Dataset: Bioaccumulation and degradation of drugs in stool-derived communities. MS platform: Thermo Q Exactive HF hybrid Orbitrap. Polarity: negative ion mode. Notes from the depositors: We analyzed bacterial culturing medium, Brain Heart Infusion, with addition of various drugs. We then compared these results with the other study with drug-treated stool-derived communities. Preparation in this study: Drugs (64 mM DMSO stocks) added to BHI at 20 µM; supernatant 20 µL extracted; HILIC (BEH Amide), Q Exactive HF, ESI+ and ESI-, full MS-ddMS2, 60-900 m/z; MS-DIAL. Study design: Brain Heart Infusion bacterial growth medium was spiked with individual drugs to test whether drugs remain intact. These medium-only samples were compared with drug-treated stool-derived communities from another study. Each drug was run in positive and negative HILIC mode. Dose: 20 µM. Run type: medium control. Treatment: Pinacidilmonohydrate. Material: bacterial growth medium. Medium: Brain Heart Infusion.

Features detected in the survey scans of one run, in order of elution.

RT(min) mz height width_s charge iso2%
0.60 362.220 5.0e6 3 1 3
0.60 161.045 2.8e6 6 1 -
0.60 244.157 1.7e8 4 1 1
0.60 358.150 2.0e7 4 1 2
0.60 280.134 7.9e6 3 1 30
0.60 259.109 5.1e6 6 1 -
0.60 93.045 2.6e6 4 1 -
0.60 245.154 2.5e6 3 1 -
0.60 417.262 2.3e6 2 1 -
0.60 374.220 1.8e6 2 1 -
0.60 382.199 1.7e6 6 1 -
0.61 129.055 5.9e6 6 - -
0.61 356.122 3.3e6 2 1 9
0.62 307.153 2.2e7 3 1 1
0.62 172.097 1.6e7 5 1 1
0.62 103.039 1.2e7 2 1 -
0.63 112.985 1.1e7 8 - -
0.63 110.957 7.6e6 5 1 10
0.64 61.987 1.4e7 2 - -
0.64 158.082 5.8e6 2 - -
0.66 61.987 1.5e7 2 - -
0.66 110.975 2.9e6 8 - -
0.67 91.003 3.9e6 11 - -
0.67 187.861 1.7e6 7 - -
0.67 241.899 1.4e7 4 1 5
0.67 214.880 7.9e6 6 1 30
0.67 146.965 3.5e6 3 - -
0.67 158.045 2.3e6 8 1 -
0.70 144.066 2.2e6 1 - -
0.70 61.987 1.8e7 2 - -
0.72 61.987 2.0e7 2 - -
0.72 158.082 1.5e7 5 1 1
0.72 144.066 7.9e6 3 1 -
0.72 130.050 5.0e6 2 1 -
0.72 89.024 2.9e7 3 1 1
0.72 112.985 1.6e7 2 - -
0.72 206.082 4.7e6 4 1 -
0.73 217.052 2.1e6 3 1 -
0.74 89.024 2.9e7 4 1 1
0.74 61.987 1.4e7 2 - -
